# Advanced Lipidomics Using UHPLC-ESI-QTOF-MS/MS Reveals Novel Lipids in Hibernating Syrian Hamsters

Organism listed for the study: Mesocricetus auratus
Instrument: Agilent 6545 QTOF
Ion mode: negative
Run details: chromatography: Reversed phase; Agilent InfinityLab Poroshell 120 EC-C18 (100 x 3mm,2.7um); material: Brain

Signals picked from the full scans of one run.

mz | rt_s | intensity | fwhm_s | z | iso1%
733.547 | 355 | 8.4e2 | 7 | - | -
142.020 | 355 | 5.8e2 | 13 | - | -
80.963 | 355 | 5.0e2 | 4 | - | -
101.060 | 355 | 5.9e2 | 2 | - | -
65.002 | 356 | 7.2e2 | 9 | - | -
529.461 | 356 | 6.2e2 | 3 | - | -
508.356 | 356 | 5.4e2 | 35 | - | -
156.943 | 356 | 6.0e2 | 74 | - | -
740.522 | 357 | 5.0e2 | 5 | - | -
145.050 | 357 | 5.3e2 | 17 | - | -
879.615 | 358 | 5.0e2 | 6 | - | -
297.279 | 358 | 5.2e2 | 25 | - | -
185.154 | 358 | 5.5e2 | 14 | - | -
253.217 | 359 | 5.6e2 | 24 | - | -
168.972 | 359 | 1.9e3 | 16 | - | -
418.338 | 359 | 7.2e2 | 2 | - | -
365.267 | 360 | 6.4e2 | 30 | - | -
417.334 | 360 | 2.0e3 | 7 | - | -
904.619 | 360 | 7.5e2 | 7 | - | -
1021.524 | 361 | 5.7e2 | 5 | 1 | 52
939.520 | 361 | 8.7e2 | 5 | 1 | 58
304.047 | 361 | 5.0e2 | 8 | - | -
793.504 | 361 | 9.5e2 | 5 | 1 | 58
180.940 | 361 | 5.9e2 | 11 | - | -
905.621 | 361 | 5.0e2 | 6 | - | -
566.478 | 363 | 1.6e3 | 4 | 1 | 41
115.920 | 363 | 9.9e2 | 12 | - | -
170.832 | 363 | 5.6e2 | 15 | - | -
393.317 | 363 | 5.2e2 | 49 | - | -
111.004 | 363 | 1.2e3 | 8 | - | -
790.502 | 363 | 7.2e2 | 3 | 1 | 57
79.965 | 363 | 6.1e2 | 2 | - | -
792.528 | 363 | 6.8e2 | 6 | - | -
569.452 | 363 | 5.6e2 | 5 | - | -
720.489 | 364 | 5.2e2 | 12 | - | -
110.007 | 364 | 4.9e2 | 16 | - | -
836.592 | 364 | 5.1e2 | 5 | - | -
878.613 | 364 | 1.2e3 | 6 | 1 | 59
834.585 | 365 | 2.1e3 | 10 | 1 | 57
719.485 | 365 | 9.6e2 | 7 | - | -
180.975 | 365 | 8.8e2 | 2 | - | -
916.591 | 365 | 6.7e2 | 6 | - | -
228.938 | 365 | 6.1e2 | 8 | - | -
862.616 | 365 | 1.2e3 | 4 | 1 | 60
395.313 | 365 | 1.6e3 | 130 | - | -
449.339 | 367 | 7.4e2 | 6 | - | -
804.518 | 367 | 9.9e2 | 5 | 1 | 64
96.960 | 367 | 5.4e2 | 12 | - | -
451.331 | 368 | 7.9e2 | 9 | - | -
433.369 | 368 | 5.2e2 | 4 | - | -
806.540 | 369 | 8.7e2 | 8 | - | -
883.534 | 369 | 5.8e2 | 5 | 1 | 54
716.523 | 369 | 5.5e2 | 6 | - | -
469.296 | 369 | 9.4e2 | 17 | - | -
903.651 | 369 | 1.1e3 | 5 | 1 | 69
926.671 | 369 | 5.2e2 | 5 | 1 | 62
499.400 | 370 | 1.5e3 | 5 | 1 | 35
1626.868 | 370 | 1.3e3 | 6 | 1 | 72
269.212 | 370 | 9.2e2 | 6 | - | -
876.631 | 370 | 7.3e2 | 5 | - | -
271.227 | 370 | 5.4e2 | 15 | - | -
771.931 | 371 | 1.8e3 | 6 | 2 | 96
840.656 | 371 | 1.5e3 | 6 | 1 | 59
806.498 | 371 | 7.0e2 | 13 | - | -
594.455 | 371 | 5.9e2 | 8 | - | -
79.965 | 371 | 4.9e2 | 6 | - | -
801.942 | 371 | 3.2e3 | 6 | 2 | 102
1566.847 | 371 | 1.3e3 | 5 | 1 | 86
1648.850 | 371 | 6.0e2 | 6 | 1 | 127
116.928 | 372 | 1.4e3 | 31 | - | -
745.502 | 372 | 1.2e3 | 5 | 1 | 47
127.076 | 372 | 5.5e2 | 19 | - | -
877.636 | 372 | 5.1e2 | 5 | - | -
199.170 | 372 | 5.0e2 | 13 | - | -
946.929 | 372 | 5.0e2 | 5 | 1 | 65
309.173 | 373 | 5.4e2 | 11 | - | -
769.501 | 373 | 1.7e3 | 5 | 1 | 55
154.947 | 374 | 5.0e2 | 6 | - | -
126.058 | 374 | 5.4e2 | 26 | - | -
860.601 | 376 | 7.2e2 | 12 | 1 | 52
228.938 | 376 | 4.9e2 | 9 | - | -
110.007 | 376 | 5.3e2 | 24 | - | -
102.965 | 377 | 6.4e2 | 11 | - | -
963.491 | 377 | 5.4e2 | 6 | - | -
551.010 | 378 | 4.9e2 | 8 | - | -
952.500 | 379 | 9.2e2 | 6 | 2 | 106
786.563 | 379 | 5.0e2 | 3 | - | -
101.060 | 379 | 6.5e2 | 11 | - | -
780.518 | 379 | 5.8e2 | 5 | - | -
742.536 | 380 | 6.8e2 | 5 | - | -
963.991 | 380 | 6.8e2 | 4 | - | -
396.316 | 380 | 6.2e2 | 25 | - | -
806.532 | 380 | 5.2e2 | 7 | - | -
517.298 | 380 | 5.4e2 | 42 | - | -
185.081 | 381 | 5.3e2 | 22 | - | -
838.640 | 381 | 6.2e2 | 8 | 1 | 75
158.938 | 381 | 5.9e2 | 34 | - | -
522.277 | 381 | 5.4e2 | 12 | - | -
904.542 | 381 | 2.4e3 | 5 | 1 | 52
986.545 | 381 | 6.5e2 | 5 | 1 | 86
